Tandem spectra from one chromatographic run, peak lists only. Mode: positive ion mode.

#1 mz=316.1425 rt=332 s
270.2301 ... 8
258.0652 ... 12
242.0706 ... 13
224.0607 ... 11
206.0527 ... 13
196.0686 ... 7
187.1491 ... 6
187.0289 ... 6
181.1022 ... 9
180.1036 ... 100
166.0858 ... 11
161.0925 ... 6
159.1224 ... 7
148.1188 ... 10
145.0642 ... 12
120.0821 ... 11
96.0912 ... 8
95.0883 ... 12

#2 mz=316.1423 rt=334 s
258.0639 ... 16
256.2646 ... 4
254.0670 ... 3
242.0675 ... 8
241.0552 ... 5
240.0538 ... 35
224.0565 ... 5
222.0453 ... 8
214.0750 ... 4
204.0329 ... 7
196.0647 ... 3
181.1063 ... 16
180.1024 ... 100
166.0833 ... 4
138.0930 ... 5
136.1154 ... 4
124.0793 ... 11
120.0792 ... 3

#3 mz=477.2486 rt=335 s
467.2601 ... 6
457.2899 ... 5
451.2554 ... 7
450.2610 ... 22
449.2554 ... 100
432.2479 ... 8
431.2444 ... 46
429.2176 ... 4
413.2342 ... 10
251.0859 ... 9
221.1555 ... 4
180.1003 ... 9
175.1043 ... 5
161.1352 ... 11
151.0760 ... 4
147.1046 ... 4
137.0963 ... 7
123.0470 ... 4

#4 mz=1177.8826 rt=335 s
786.5851 ... 2
785.5981 ... 4
631.2751 ... 3
616.3146 ... 3
615.3217 ... 4
595.3447 ... 3
593.3267 ... 3
542.2532 ... 2
415.2733 ... 2
376.2863 ... 5
375.2851 ... 26
359.2791 ... 5
358.2812 ... 32
357.2752 ... 100
339.2628 ... 5
303.1670 ... 8
221.1552 ... 3
203.1869 ... 2

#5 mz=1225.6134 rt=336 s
1225.6241 ... 100
1223.6144 ... 20
938.3757 ... 13
937.3846 ... 12
936.3607 ... 20
637.2934 ... 11
634.2973 ... 27
633.2892 ... 81
632.2762 ... 22
631.2806 ... 45
618.3302 ... 10
617.3352 ... 27
615.3219 ... 11
596.3577 ... 15
595.3512 ... 14
593.3356 ... 10
305.1808 ... 10
303.1680 ... 19

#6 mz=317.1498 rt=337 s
258.0638 ... 17
242.0699 ... 30
240.0532 ... 21
224.0604 ... 11
222.0436 ... 3
214.0731 ... 4
206.0502 ... 5
204.0302 ... 2
181.1068 ... 16
180.1031 ... 100
166.0860 ... 3
162.0922 ... 2
147.1168 ... 3
138.0939 ... 6
124.0792 ... 3
121.0894 ... 4
120.0848 ... 4
95.0899 ... 3

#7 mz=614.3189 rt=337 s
508.2143 ... 6
492.2433 ... 6
470.2642 ... 2
462.2625 ... 3
365.1407 ... 2
327.1671 ... 19
326.1536 ... 8
325.1513 ... 72
316.1732 ... 3
315.1666 ... 40
314.1546 ... 8
313.1508 ... 100
305.1860 ... 7
304.1736 ... 6
303.1694 ... 36
202.0842 ... 17
181.1057 ... 6
180.1033 ... 49

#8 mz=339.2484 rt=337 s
258.0637 ... 15
243.0739 ... 5
242.0695 ... 39
240.0548 ... 23
224.0607 ... 16
222.0428 ... 9
214.0754 ... 6
206.0513 ... 13
204.0329 ... 6
196.0667 ... 7
181.1072 ... 11
180.1027 ... 100
162.0928 ... 4
138.0943 ... 9
134.0985 ... 4
124.0803 ... 6
121.0919 ... 6
120.0847 ... 8

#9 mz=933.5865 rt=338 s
633.2943 ... 4
620.3397 ... 5
619.3385 ... 17
618.3322 ... 43
617.3290 ... 100
616.3143 ... 6
615.3141 ... 17
327.1643 ... 2
325.1513 ... 12
315.1651 ... 5
314.1542 ... 3
313.1505 ... 15
305.1809 ... 3
303.1667 ... 4
202.0858 ... 2
180.1056 ... 6

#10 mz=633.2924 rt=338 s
633.2952 ... 60
536.2339 ... 32
520.2642 ... 17
510.2285 ... 25
508.2098 ... 48
502.2517 ... 15
454.2000 ... 25
377.1368 ... 19
367.1508 ... 80
366.1450 ... 28
365.1359 ... 94
359.1240 ... 15
349.1413 ... 24
348.1311 ... 20
347.1255 ... 65
329.1189 ... 29
181.1063 ... 16
180.1045 ... 100

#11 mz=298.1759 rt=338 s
181.1082 ... 20
180.1026 ... 100
179.0937 ... 6
168.1041 ... 13
167.0896 ... 9
166.0887 ... 80
164.0722 ... 11
150.0900 ... 10
138.0905 ... 6
131.0844 ... 5
126.0960 ... 21
125.0862 ... 8
124.0798 ... 13
123.0468 ... 6
110.0611 ... 5
109.1051 ... 5
108.0853 ... 7
93.0741 ... 5

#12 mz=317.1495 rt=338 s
258.0645 ... 11
243.0755 ... 3
242.0699 ... 33
240.0542 ... 21
224.0597 ... 11
222.0416 ... 5
214.0743 ... 2
206.0513 ... 3
204.0311 ... 5
181.1057 ... 12
180.1036 ... 100
138.0954 ... 5
124.0784 ... 7
121.0920 ... 2
120.0855 ... 3

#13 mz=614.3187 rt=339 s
510.2245 ... 8
508.2072 ... 5
490.2281 ... 5
468.2466 ... 3
367.1530 ... 4
365.1375 ... 3
327.1671 ... 12
326.1533 ... 9
325.1506 ... 68
315.1668 ... 20
314.1530 ... 14
313.1513 ... 100
305.1834 ... 18
304.1729 ... 9
303.1692 ... 52
202.0847 ... 14
181.1057 ... 8
180.1032 ... 78

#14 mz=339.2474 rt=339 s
331.1313 ... 3
258.0636 ... 9
243.0726 ... 4
242.0690 ... 40
240.0542 ... 19
225.0633 ... 3
224.0590 ... 24
222.0416 ... 6
216.0885 ... 3
214.0766 ... 4
206.0499 ... 17
204.0339 ... 6
181.1056 ... 11
180.1032 ... 100
138.0931 ... 7
124.0791 ... 4
121.0917 ... 6
120.0835 ... 6

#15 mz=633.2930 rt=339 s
633.2964 ... 32
631.2808 ... 28
510.2336 ... 14
508.2105 ... 29
456.2110 ... 16
454.1992 ... 12
367.1511 ... 79
366.1426 ... 17
365.1373 ... 80
349.1389 ... 29
348.1282 ... 13
347.1241 ... 46
341.1227 ... 12
331.1357 ... 18
329.1196 ... 37
303.1700 ... 12
181.1080 ... 12
180.1027 ... 100

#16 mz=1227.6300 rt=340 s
1227.6367 ... 100
1225.6255 ... 75
1224.6198 ... 14
1223.6157 ... 12
936.3744 ... 5
637.2974 ... 18
635.3185 ... 6
634.2977 ... 13
633.2962 ... 43
632.2776 ... 18
631.2786 ... 33
617.3256 ... 7
616.3174 ... 6
615.3191 ... 11
596.3549 ... 6
595.3477 ... 7
593.3310 ... 6
303.1696 ... 6

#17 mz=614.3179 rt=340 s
510.2208 ... 3
508.2113 ... 3
490.2289 ... 6
468.2475 ... 2
367.1573 ... 2
327.1657 ... 10
326.1539 ... 9
325.1514 ... 69
315.1661 ... 23
314.1550 ... 12
313.1511 ... 100
305.1833 ... 6
304.1707 ... 6
303.1690 ... 36
208.0592 ... 3
202.0840 ... 16
181.1066 ... 4
180.1029 ... 48

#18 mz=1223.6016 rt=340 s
1223.6045 ... 64
635.3109 ... 14
634.2945 ... 32
633.2936 ... 100
632.2739 ... 32
631.2834 ... 57
629.3497 ... 17
617.3194 ... 29
616.2949 ... 14
595.3448 ... 14
593.3373 ... 25
437.2643 ... 15
435.1853 ... 18
415.2861 ... 28
405.3055 ... 21
305.1814 ... 19
303.1718 ... 42
208.0629 ... 17

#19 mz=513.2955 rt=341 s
511.2950 ... 6
510.2603 ... 3
465.2523 ... 5
368.1564 ... 4
367.1549 ... 16
366.1425 ... 5
365.1356 ... 24
349.1414 ... 7
348.1275 ... 3
347.1241 ... 15
331.1310 ... 4
329.1134 ... 4
305.1769 ... 3
304.1753 ... 6
303.1702 ... 27
257.1719 ... 4
181.1055 ... 13
180.1030 ... 100

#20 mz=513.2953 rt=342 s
511.2963 ... 10
511.2663 ... 12
510.2617 ... 9
467.2520 ... 3
465.2574 ... 20
429.2340 ... 3
413.2608 ... 4
367.1492 ... 20
365.1333 ... 20
347.1250 ... 14
331.1296 ... 4
329.1130 ... 8
304.1668 ... 4
303.1708 ... 31
257.1712 ... 5
181.1059 ... 8
180.1031 ... 100
166.0882 ... 4

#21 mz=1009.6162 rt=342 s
621.3217 ... 10
620.3449 ... 11
620.3176 ... 11
619.3388 ... 27
618.3311 ... 31
618.2468 ... 8
617.3254 ... 100
616.3254 ... 23
615.3145 ... 40
521.2310 ... 4
520.2710 ... 16
498.2938 ... 6
327.1679 ... 7
315.1641 ... 14
314.1540 ... 4
313.1486 ... 15
303.1755 ... 6
208.0614 ... 5

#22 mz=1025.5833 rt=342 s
637.2994 ... 16
636.3004 ... 11
635.3125 ... 35
634.2939 ... 40
633.2941 ... 100
632.2835 ... 14
631.2836 ... 44
620.3218 ... 13
618.2401 ... 10
617.3442 ... 21
615.3094 ... 19
554.2510 ... 10
537.2440 ... 10
536.2295 ... 16
520.2746 ... 9
305.1812 ... 11
303.1805 ... 9
180.0997 ... 9

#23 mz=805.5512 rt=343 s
803.5157 ... 5
536.2326 ... 7
433.2608 ... 5
419.2385 ... 5
416.2831 ... 9
415.2794 ... 44
414.2672 ... 35
413.2624 ... 100
413.2040 ... 7
396.2878 ... 5
377.1984 ... 4
373.2722 ... 8
357.2747 ... 14
355.2907 ... 5
355.2581 ... 5
261.1527 ... 4
180.1038 ... 6
163.1157 ... 4

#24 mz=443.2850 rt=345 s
443.2855 ... 100
426.2801 ... 3
425.2722 ... 5
294.1109 ... 2
283.1369 ... 2
236.1092 ... 2
235.1039 ... 13
199.1489 ... 2
193.1172 ... 2
181.0930 ... 4
180.1039 ... 2
179.0945 ... 2
172.1226 ... 2
159.1142 ... 2
153.1033 ... 5
131.0669 ... 2
107.0927 ... 2
95.0925 ... 2

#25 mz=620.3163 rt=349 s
558.0243 ... 20
540.0028 ... 53
520.2692 ... 26
484.2455 ... 21
477.9900 ... 17
475.9896 ... 15
395.2501 ... 25
327.1674 ... 34
325.1503 ... 26
316.1735 ... 16
315.1670 ... 79
314.1541 ... 35
313.1523 ... 64
230.0431 ... 85
203.0937 ... 21
202.0850 ... 100
148.0759 ... 16
148.0052 ... 16

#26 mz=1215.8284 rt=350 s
1215.8267 ... 8
827.5408 ... 3
825.5466 ... 16
824.5430 ... 46
823.5385 ... 100
822.5279 ... 5
821.5203 ... 7

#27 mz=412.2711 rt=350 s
358.2803 ... 35
357.2776 ... 100
340.2723 ... 9
339.2638 ... 21
321.2545 ... 10
247.1686 ... 11
221.1537 ... 11
215.1793 ... 17
209.1562 ... 14
201.1604 ... 9
195.1357 ... 8
181.1217 ... 9
175.1470 ... 10
161.1349 ... 24
149.1359 ... 10
147.1205 ... 12
135.1192 ... 18
109.1075 ... 8

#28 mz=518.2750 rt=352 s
495.2579 ... 13
468.2630 ... 18
467.2664 ... 53
466.2574 ... 19
465.2494 ... 80
450.2575 ... 32
449.2581 ... 100
448.2437 ... 34
447.2379 ... 92
432.2420 ... 21
431.2449 ... 90
430.2321 ... 20
429.2280 ... 38
414.2267 ... 16
413.2319 ... 32
411.2159 ... 13
355.2554 ... 10
287.1611 ... 10

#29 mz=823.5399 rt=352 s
823.5377 ... 15
821.5362 ... 24
820.4923 ... 6
465.2525 ... 12
449.2560 ... 7
436.2468 ... 6
435.2430 ... 33
432.2819 ... 11
431.2785 ... 36
430.1975 ... 7
429.2458 ... 13
415.2766 ... 11
414.2695 ... 35
413.2646 ... 100
397.3137 ... 8
373.2729 ... 14
355.2579 ... 14
175.0380 ... 8

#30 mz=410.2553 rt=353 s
374.2703 ... 14
373.2708 ... 41
358.2784 ... 11
357.2763 ... 41
356.2658 ... 36
355.2620 ... 98
338.2570 ... 10
337.2498 ... 33
319.2428 ... 10
311.2670 ... 9
310.2587 ... 37
309.2556 ... 100
215.1793 ... 22
213.1634 ... 14
159.1231 ... 9
149.1358 ... 14
147.1203 ... 17
145.1026 ... 29

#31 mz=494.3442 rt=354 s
494.3426 ... 56
465.2510 ... 5
447.2415 ... 6
435.2650 ... 13
334.2438 ... 9
333.2408 ... 63
315.2315 ... 6
305.2502 ... 11
176.1067 ... 7
149.1358 ... 6
149.0971 ... 9
145.1045 ... 6
144.1049 ... 13
133.1040 ... 6
123.1194 ... 10
123.0477 ... 100
116.0744 ... 11
85.0337 ... 36

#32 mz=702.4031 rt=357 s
474.2562 ... 12
413.2731 ... 6
363.1941 ... 6
362.2520 ... 6
356.2725 ... 6
355.2705 ... 6
355.1747 ... 7
334.1817 ... 27
333.1816 ... 100
310.2284 ... 6
307.2242 ... 9
287.1813 ... 12
271.1425 ... 6
233.1531 ... 7
229.1520 ... 6
193.0901 ... 7
121.1045 ... 6
93.0769 ... 6

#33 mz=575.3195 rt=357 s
412.2584 ... 6
348.1768 ... 3
347.1771 ... 9
345.1587 ... 3
320.1842 ... 3
319.1833 ... 21
300.1770 ... 7
299.1745 ... 36
273.1829 ... 4
272.1841 ... 22
272.1473 ... 3
271.1786 ... 100
235.1745 ... 3
229.1557 ... 6
206.0998 ... 6
172.1178 ... 10
158.0989 ... 14
116.0762 ... 3

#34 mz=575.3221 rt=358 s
413.2576 ... 3
412.2561 ... 10
348.1867 ... 2
347.1741 ... 7
320.1884 ... 6
319.1832 ... 26
300.1769 ... 7
299.1757 ... 49
273.1911 ... 3
272.1841 ... 17
271.1793 ... 100
229.1547 ... 12
206.0988 ... 8
173.1185 ... 3
172.1151 ... 8
158.0984 ... 7
124.1155 ... 6
116.0738 ... 4

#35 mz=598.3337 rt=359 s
462.2673 ... 4
356.2643 ... 7
355.2606 ... 47
338.2513 ... 3
337.2526 ... 8
303.1689 ... 3
245.1523 ... 4
227.1443 ... 3
209.0637 ... 11
208.0608 ... 85
191.0533 ... 8
190.0510 ... 64
181.1071 ... 7
180.1032 ... 30
163.0608 ... 9
162.0568 ... 100
159.1189 ... 3
147.1192 ... 3

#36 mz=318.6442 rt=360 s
300.0388 ... 14
283.0339 ... 10
282.0289 ... 100
264.0181 ... 19
256.0475 ... 20
254.0358 ... 8
246.0085 ... 23
238.0390 ... 8
228.0552 ... 5
227.1815 ... 8
210.0444 ... 7
199.1521 ... 7
185.1336 ... 6
180.1034 ... 7
165.0932 ... 13
145.1047 ... 7
119.0910 ... 5
105.0746 ... 8

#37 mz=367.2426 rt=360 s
356.2680 ... 12
355.2652 ... 21
300.0346 ... 14
283.0327 ... 21
282.0278 ... 100
264.0162 ... 45
256.0533 ... 20
254.0363 ... 24
246.0090 ... 28
239.1807 ... 12
238.0425 ... 15
228.0504 ... 15
225.1628 ... 11
199.1515 ... 20
185.1294 ... 11
159.1197 ... 12
131.0889 ... 14
105.0755 ... 15

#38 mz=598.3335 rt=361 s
462.2691 ... 11
356.2683 ... 10
355.2619 ... 47
337.2506 ... 7
319.2428 ... 6
303.1679 ... 4
245.1508 ... 4
227.1426 ... 5
213.1654 ... 4
209.0665 ... 7
208.0608 ... 100
191.0521 ... 8
190.0512 ... 58
181.1055 ... 7
180.1049 ... 31
163.0597 ... 9
162.0566 ... 73
146.0630 ... 19

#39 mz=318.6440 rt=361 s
300.0400 ... 12
283.0316 ... 11
282.0274 ... 100
264.0153 ... 17
256.0511 ... 29
254.0384 ... 11
246.0081 ... 8
238.0389 ... 17
222.0091 ... 17
213.1673 ... 13
185.1329 ... 8
180.1083 ... 8
171.1142 ... 8
165.0938 ... 30
147.1196 ... 13
107.0889 ... 11
105.0733 ... 12
95.0886 ... 15

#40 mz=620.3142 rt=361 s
620.3199 ... 41
540.0027 ... 12
520.2709 ... 4
477.9858 ... 3
437.1877 ... 3
431.2754 ... 4
414.2722 ... 4
413.2639 ... 31
395.2551 ... 4
393.9716 ... 2
355.2604 ... 2
325.1454 ... 2
315.1685 ... 4
231.0479 ... 12
230.0431 ... 100
208.0593 ... 5
202.0821 ... 3
148.0079 ... 6

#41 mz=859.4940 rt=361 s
772.1639 ... 4
645.1639 ... 5
589.4066 ... 4
542.2538 ... 4
445.3040 ... 11
443.2809 ... 7
438.1909 ... 25
437.1913 ... 100
413.2559 ... 7
393.2677 ... 4
374.2502 ... 7
315.2264 ... 4
314.1959 ... 4
267.2097 ... 4
227.1343 ... 8
199.1183 ... 4
183.0621 ... 4
175.0381 ... 4

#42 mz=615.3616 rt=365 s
502.2407 ... 13
484.2428 ... 13
462.2665 ... 27
395.2601 ... 19
356.2708 ... 12
355.2612 ... 72
337.2531 ... 14
315.1528 ... 11
313.1559 ... 32
230.0436 ... 13
227.1371 ... 9
209.0654 ... 19
208.0615 ... 100
202.0824 ... 24
199.1576 ... 10
190.0504 ... 69
162.0574 ... 61
148.0078 ... 12

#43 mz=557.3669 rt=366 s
555.2568 ... 25
330.2215 ... 7
329.2165 ... 29
303.2379 ... 12
302.2312 ... 31
301.2245 ... 100
230.1582 ... 10
229.1554 ... 13
193.1199 ... 5
191.1105 ... 5
189.1512 ... 7
188.1438 ... 72
180.1075 ... 11
154.1609 ... 15
142.9427 ... 14
120.0848 ... 5
116.0757 ... 6
105.0734 ... 7

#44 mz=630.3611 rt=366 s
536.2424 ... 10
515.3044 ... 14
403.2249 ... 12
402.2143 ... 42
375.2242 ... 37
374.2214 ... 100
289.1333 ... 15
261.1386 ... 59
229.1569 ... 10
227.1544 ... 47
211.1506 ... 8
200.1453 ... 11
183.0638 ... 9
157.1043 ... 8
144.1061 ... 11
133.0992 ... 8
122.0289 ... 13
105.0770 ... 9

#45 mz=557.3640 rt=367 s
555.2599 ... 15
539.9933 ... 9
443.3106 ... 8
380.1603 ... 9
349.2365 ... 8
329.2111 ... 26
302.2290 ... 17
301.2273 ... 100
283.1101 ... 9
189.1465 ... 16
188.1439 ... 93
187.1562 ... 8
180.1074 ... 10
171.1090 ... 8
154.1610 ... 17
142.9402 ... 20
130.0823 ... 9
109.1076 ... 10

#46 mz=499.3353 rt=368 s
499.3376 ... 100
497.3174 ... 10
497.2901 ... 10
460.3474 ... 7
399.2500 ... 6
385.2224 ... 8
377.1998 ... 5
367.2119 ... 6
353.2068 ... 5
349.2119 ... 7
335.1868 ... 8
225.1589 ... 7
215.1843 ... 8
195.0090 ... 9
169.0805 ... 6
163.1582 ... 6
148.0033 ... 8
123.1197 ... 5

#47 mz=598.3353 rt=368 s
463.2676 ... 9
462.2689 ... 40
355.2585 ... 17
337.2505 ... 30
319.2278 ... 10
305.1841 ... 12
304.1761 ... 9
303.1644 ... 9
227.1417 ... 11
208.0600 ... 73
192.0649 ... 12
190.0500 ... 40
181.1063 ... 15
180.1038 ... 100
162.0559 ... 57
159.1221 ... 10
146.0625 ... 11
126.0308 ... 9

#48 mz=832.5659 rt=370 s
442.2835 ... 3
441.2779 ... 24
440.2753 ... 100
438.2668 ... 3
438.1985 ... 3
437.2624 ... 6
437.1965 ... 7
423.2694 ... 5
422.2668 ... 25
379.2225 ... 5
357.2759 ... 4
300.2607 ... 11
299.2574 ... 66
268.2639 ... 4
216.0624 ... 3

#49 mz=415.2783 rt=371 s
415.2788 ... 100
413.2330 ... 6
358.2780 ... 5
357.2754 ... 22
247.1698 ... 6
221.1570 ... 9
215.1792 ... 9
207.1394 ... 5
201.1655 ... 9
195.1389 ... 7
187.1496 ... 6
161.1342 ... 7
159.1171 ... 7
149.1341 ... 8
147.1184 ... 13
135.1196 ... 6
105.0737 ... 5
95.0903 ... 8

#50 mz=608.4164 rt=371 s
608.4139 ... 5
467.2682 ... 7
450.2573 ... 3
449.2547 ... 11
431.2460 ... 4
412.2716 ... 5
359.2838 ... 5
358.2801 ... 25
357.2770 ... 100
339.2670 ... 5
215.1792 ... 2

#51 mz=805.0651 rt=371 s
785.5906 ... 3
609.9246 ... 3
609.4223 ... 11
608.9208 ... 25
608.4191 ... 30
434.2942 ... 3
433.2902 ... 17
416.2830 ... 18
415.2795 ... 100
411.3289 ... 4
410.3247 ... 14
375.2880 ... 6
358.2798 ... 5
357.2769 ... 18

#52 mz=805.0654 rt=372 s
609.9230 ... 3
609.4227 ... 11
608.9208 ... 24
608.4188 ... 26
434.2949 ... 3
433.2901 ... 17
416.2832 ... 18
415.2796 ... 100
411.3285 ... 3
410.3237 ... 10
375.2869 ... 5
358.2800 ... 5
357.2766 ... 18

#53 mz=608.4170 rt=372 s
608.4193 ... 6
467.2637 ... 6
450.2546 ... 2
449.2571 ... 8
431.2455 ... 3
412.7719 ... 2
412.2693 ... 3
403.2677 ... 3
359.2834 ... 3
358.2805 ... 28
357.2765 ... 100
339.2655 ... 5

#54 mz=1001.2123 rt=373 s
824.5397 ... 3
823.5338 ... 6
806.0677 ... 4
805.5698 ... 13
805.0680 ... 16
804.5651 ... 17
786.5920 ... 3
785.5832 ... 3
610.4130 ... 6
609.9240 ... 13
609.4211 ... 45
608.9210 ... 99
608.4177 ... 100
607.4028 ... 2
357.2752 ... 10

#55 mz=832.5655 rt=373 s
443.2818 ... 2
442.2874 ... 3
441.2792 ... 24
440.2761 ... 100
439.2644 ... 2
438.2641 ... 2
438.2012 ... 5
437.2626 ... 8
437.1913 ... 7
423.2655 ... 8
422.2633 ... 24
379.2225 ... 7
358.2793 ... 4
357.2781 ... 4
300.2583 ... 17
299.2570 ... 72
268.2630 ... 3
216.0632 ... 4

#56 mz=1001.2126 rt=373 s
824.5516 ... 9
823.5336 ... 6
805.5779 ... 20
805.0693 ... 14
804.5678 ... 9
785.5854 ... 5
612.3753 ... 5
611.3364 ... 5
609.9258 ... 13
609.4279 ... 29
608.9196 ... 100
608.4153 ... 90
608.3407 ... 6
607.9124 ... 6
607.3976 ... 8
375.2911 ... 7
358.2744 ... 6
357.2753 ... 16

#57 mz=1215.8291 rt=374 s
827.5360 ... 4
826.5061 ... 2
825.5475 ... 16
824.5448 ... 45
823.5369 ... 100
823.3907 ... 2
822.5421 ... 3
821.5263 ... 12
632.3997 ... 2
432.2652 ... 3
431.2539 ... 8
431.2178 ... 4
429.2307 ... 3
415.2818 ... 2
413.2592 ... 3
357.2807 ... 3

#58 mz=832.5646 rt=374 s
443.3258 ... 3
441.2782 ... 20
440.2748 ... 100
438.2571 ... 5
438.1978 ... 3
437.2587 ... 12
437.1893 ... 9
424.2715 ... 2
423.2647 ... 7
422.2643 ... 26
415.2814 ... 4
379.2223 ... 7
357.2780 ... 15
339.2701 ... 3
300.2585 ... 14
299.2563 ... 65
268.2694 ... 4
216.0648 ... 3

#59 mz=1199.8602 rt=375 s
811.4738 ... 3
810.5904 ... 2
809.5826 ... 11
809.4575 ... 3
808.5767 ... 41
807.5737 ... 80
806.5649 ... 9
805.5569 ... 15
805.4610 ... 3
434.2924 ... 3
433.2919 ... 16
419.1816 ... 8
417.2841 ... 3
416.2836 ... 20
415.2803 ... 83
414.2674 ... 27
413.2646 ... 100

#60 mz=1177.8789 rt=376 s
788.5998 ... 3
787.5948 ... 9
786.5907 ... 28
785.5914 ... 62
784.5782 ... 3
783.5696 ... 4
767.5766 ... 7
397.2021 ... 3
394.3031 ... 3
393.2975 ... 7
393.2573 ... 5
376.2870 ... 11
375.2869 ... 52
373.2704 ... 3
359.2841 ... 5
358.2801 ... 29
357.2778 ... 100
339.2652 ... 3

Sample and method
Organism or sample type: Mus musculus
Mass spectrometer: maXis 4G
Study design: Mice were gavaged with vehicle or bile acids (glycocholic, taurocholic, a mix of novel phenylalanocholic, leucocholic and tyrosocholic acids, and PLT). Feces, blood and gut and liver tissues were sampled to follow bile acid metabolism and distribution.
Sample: time: time point 1; extract: methanol-water (7:3); material: feces; treatment: taurocholic acid gavage
Data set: Bile acids gavage experiment
Accession: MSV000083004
